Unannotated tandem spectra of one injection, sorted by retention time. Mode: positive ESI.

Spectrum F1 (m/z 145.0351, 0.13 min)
56.9652 3
84.9598 100
85.9631 2
97.0075 4
102.9702 22
120.9808 8
121.9661 13
122.0192 60

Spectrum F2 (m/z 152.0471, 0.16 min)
58.0655 17
59.0734 32
70.9419 6
84.9597 5
88.9523 1
92.9498 2
100.0240 8
102.9483 1
105.0031 5
106.0041 1
111.9683 14
128.0191 16
129.0201 4
129.9787 10
130.0167 1
141.9588 1
146.0296 2
152.0471 100

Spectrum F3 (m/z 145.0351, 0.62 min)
56.9652 3
62.9294 4
72.0810 3
84.9597 100
85.9631 3
86.0964 2
97.0076 7
100.1118 3
102.9702 20
104.0082 2
120.9808 8
121.9661 21
122.0192 91

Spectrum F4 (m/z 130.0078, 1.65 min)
70.9419 4
71.9296 4
77.9989 11
78.9973 4
84.0445 3
84.0809 6
86.0065 4
87.0040 100
88.9525 8
89.9398 3
96.0092 12
97.0076 27
106.9631 2
107.9506 4
111.9682 3
113.9636 32
120.0236 6
125.9610 6

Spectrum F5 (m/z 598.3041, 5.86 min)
107.0857 3
126.0217 15
140.0683 17
146.0598 49
147.1162 3
174.0549 36
192.0653 100
318.6877 3
339.2659 3
355.2641 30
463.2701 5
464.2822 21
465.2859 5
485.3000 3
547.2909 12
557.2786 22
565.3033 4
575.2911 21

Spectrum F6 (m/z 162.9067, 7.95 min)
105.0333 100
116.0710 17
132.0031 12

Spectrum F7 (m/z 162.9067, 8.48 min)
90.9763 26
105.0333 100
116.0705 27
148.8101 20

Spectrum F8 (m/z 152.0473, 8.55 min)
59.0734 3
73.0287 3
78.9987 5
87.0040 7
88.0042 100
89.0019 20
97.0095 54
98.0072 12
100.0142 17
109.0194 3
111.0201 20
112.0180 4
113.9634 3
115.9640 20
117.9595 4
133.9745 14
138.9801 9
152.0470 11

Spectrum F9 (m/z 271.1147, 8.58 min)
51.9081 3
71.0862 4
134.0765 4
135.0027 19
184.8885 36
185.8891 5
271.1143 100

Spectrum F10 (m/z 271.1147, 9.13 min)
55.9708 3
65.9403 3
82.0900 3
84.9521 3
124.0871 4
135.0028 17
140.0920 4
162.9979 4
169.1040 3
184.8889 60
229.2202 4
230.1408 9
271.1145 100

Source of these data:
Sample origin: Mus musculus
Instrument: Q Exactive
Study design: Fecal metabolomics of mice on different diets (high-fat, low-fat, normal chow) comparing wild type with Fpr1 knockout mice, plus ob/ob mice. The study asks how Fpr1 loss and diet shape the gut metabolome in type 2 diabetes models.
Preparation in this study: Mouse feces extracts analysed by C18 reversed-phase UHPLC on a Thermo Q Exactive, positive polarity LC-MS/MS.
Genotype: wild type
Medium: normal chow diet
Material: feces
Study: SEED - Fpr1
